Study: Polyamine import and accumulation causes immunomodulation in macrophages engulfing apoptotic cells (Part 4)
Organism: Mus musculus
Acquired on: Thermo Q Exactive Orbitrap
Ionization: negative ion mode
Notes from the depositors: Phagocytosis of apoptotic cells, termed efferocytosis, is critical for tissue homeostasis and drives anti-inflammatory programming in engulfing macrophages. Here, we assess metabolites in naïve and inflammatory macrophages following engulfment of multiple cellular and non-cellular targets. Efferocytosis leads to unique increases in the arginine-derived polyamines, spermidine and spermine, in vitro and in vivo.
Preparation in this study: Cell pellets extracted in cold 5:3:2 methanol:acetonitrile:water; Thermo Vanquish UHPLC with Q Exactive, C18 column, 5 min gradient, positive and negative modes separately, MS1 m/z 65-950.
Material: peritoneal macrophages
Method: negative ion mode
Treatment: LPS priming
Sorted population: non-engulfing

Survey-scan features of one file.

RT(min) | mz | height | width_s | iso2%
1.06 | 116.931 | 1.2e4 | 16 | -
1.06 | 117.033 | 1.1e4 | 4 | -
1.06 | 198.931 | 1.0e4 | 10 | -
1.06 | 122.966 | 7.6e3 | 3 | -
1.07 | 186.938 | 4.5e4 | 18 | -
1.07 | 100.963 | 2.2e4 | 20 | -
1.07 | 116.923 | 1.9e4 | 11 | -
1.07 | 182.922 | 1.6e4 | 14 | -
1.07 | 222.915 | 1.2e4 | 7 | -
1.07 | 382.873 | 1.1e4 | 9 | -
1.07 | 144.974 | 1.1e4 | 9 | -
1.07 | 124.058 | 1.0e4 | 5 | -
1.07 | 137.046 | 9.8e3 | 4 | -
1.07 | 136.014 | 9.4e3 | 11 | -
1.07 | 186.928 | 8.3e3 | 4 | -
1.09 | 145.051 | 1.8e4 | 10 | -
1.09 | 169.011 | 1.1e4 | 15 | -
1.10 | 112.988 | 2.3e4 | 8 | -
1.10 | 196.868 | 9.5e3 | 29 | -
1.10 | 270.942 | 8.7e3 | 2 | -
1.11 | 116.923 | 1.5e4 | 12 | -
1.11 | 283.264 | 7.5e3 | 3 | -
1.12 | 85.998 | 1.2e4 | 44 | -
1.12 | 103.017 | 7.8e3 | 4 | -
1.12 | 120.995 | 6.1e3 | 3 | -
1.13 | 162.892 | 5.7e4 | 42 | -
1.13 | 246.890 | 1.1e4 | 26 | -
1.13 | 176.935 | 9.5e3 | 15 | -
1.13 | 104.034 | 8.5e3 | 4 | -
1.13 | 192.077 | 7.4e3 | 2 | -
1.13 | 114.979 | 6.9e3 | 4 | -
1.14 | 314.885 | 8.5e3 | 9 | -
1.14 | 200.889 | 7.5e3 | 4 | -
1.15 | 112.980 | 2.8e4 | 21 | -
1.16 | 230.955 | 2.0e4 | 36 | -
1.17 | 112.988 | 2.0e4 | 4 | -
1.17 | 127.005 | 1.8e4 | 8 | -
1.18 | 296.919 | 1.9e4 | 28 | -
1.19 | 158.892 | 2.4e4 | 40 | -
1.19 | 116.923 | 1.9e4 | 7 | -
1.19 | 230.947 | 1.5e4 | 22 | -
1.19 | 121.003 | 7.1e3 | 2 | -
1.20 | 256.926 | 4.1e4 | 35 | -
1.20 | 116.932 | 1.4e4 | 20 | -
1.20 | 124.058 | 1.0e4 | 8 | -
1.20 | 406.917 | 1.0e4 | 2 | -
1.20 | 263.979 | 8.2e3 | 3 | -
1.20 | 184.076 | 7.9e3 | 2 | -
1.20 | 199.133 | 7.9e3 | 4 | -
1.20 | 153.054 | 7.3e3 | 4 | -
1.20 | 109.998 | 7.2e3 | 7 | -
1.20 | 294.936 | 6.7e3 | 5 | -
1.20 | 158.006 | 1.0e4 | 20 | -
1.20 | 100.932 | 8.6e3 | 4 | -
1.21 | 112.026 | 8.2e3 | 4 | -
1.22 | 126.996 | 2.0e4 | 7 | -
1.22 | 195.991 | 7.4e3 | 4 | -
1.23 | 114.029 | 1.2e4 | 38 | -
1.25 | 228.931 | 3.0e4 | 27 | -
1.25 | 182.988 | 2.3e4 | 39 | -
1.25 | 164.070 | 1.7e4 | 15 | -
1.25 | 246.897 | 9.5e3 | 27 | -
1.25 | 278.950 | 8.5e3 | 4 | -
1.25 | 342.872 | 8.2e3 | 2 | -
1.25 | 172.993 | 7.8e3 | 3 | -
1.25 | 186.928 | 7.6e3 | 6 | -
1.25 | 96.027 | 7.5e3 | 7 | -
1.26 | 206.897 | 4.5e4 | 36 | -
1.26 | 184.949 | 3.4e4 | 36 | -
1.26 | 145.050 | 1.6e4 | 18 | -
1.26 | 242.979 | 9.6e3 | 3 | -
1.26 | 85.993 | 8.8e3 | 24 | -
1.26 | 220.918 | 7.4e3 | 9 | -
1.26 | 222.915 | 6.9e3 | 4 | -
1.27 | 83.022 | 3.0e4 | 6 | -
1.27 | 168.972 | 2.2e4 | 40 | -
1.27 | 278.905 | 7.6e3 | 7 | -
1.27 | 169.086 | 6.4e3 | 6 | -
1.28 | 69.016 | 2.2e4 | 59 | -
1.28 | 127.005 | 1.5e4 | 5 | -
1.28 | 170.056 | 1.0e4 | 44 | -
1.28 | 132.966 | 8.1e3 | 10 | -
1.28 | 108.027 | 7.4e3 | 6 | -
1.28 | 144.055 | 7.4e3 | 6 | -
1.28 | 156.894 | 3.1e4 | 47 | -
1.28 | 138.018 | 1.7e4 | 28 | -
1.28 | 186.112 | 1.6e4 | 18 | -
1.28 | 158.943 | 1.5e4 | 33 | -
1.28 | 73.011 | 1.0e4 | 42 | -
1.28 | 270.942 | 9.4e3 | 19 | -
1.28 | 85.984 | 8.6e3 | 20 | -
1.28 | 198.965 | 7.2e3 | 10 | -
1.29 | 150.961 | 2.5e4 | 20 | -
1.29 | 174.946 | 1.3e4 | 35 | -
1.29 | 124.982 | 1.1e4 | 26 | -
1.29 | 164.963 | 1.1e4 | 28 | -
1.29 | 244.874 | 8.9e3 | 13 | -
1.29 | 227.201 | 8.4e3 | 6 | -
1.29 | 130.094 | 7.6e3 | 2 | -
1.30 | 76.011 | 1.0e4 | 29 | -
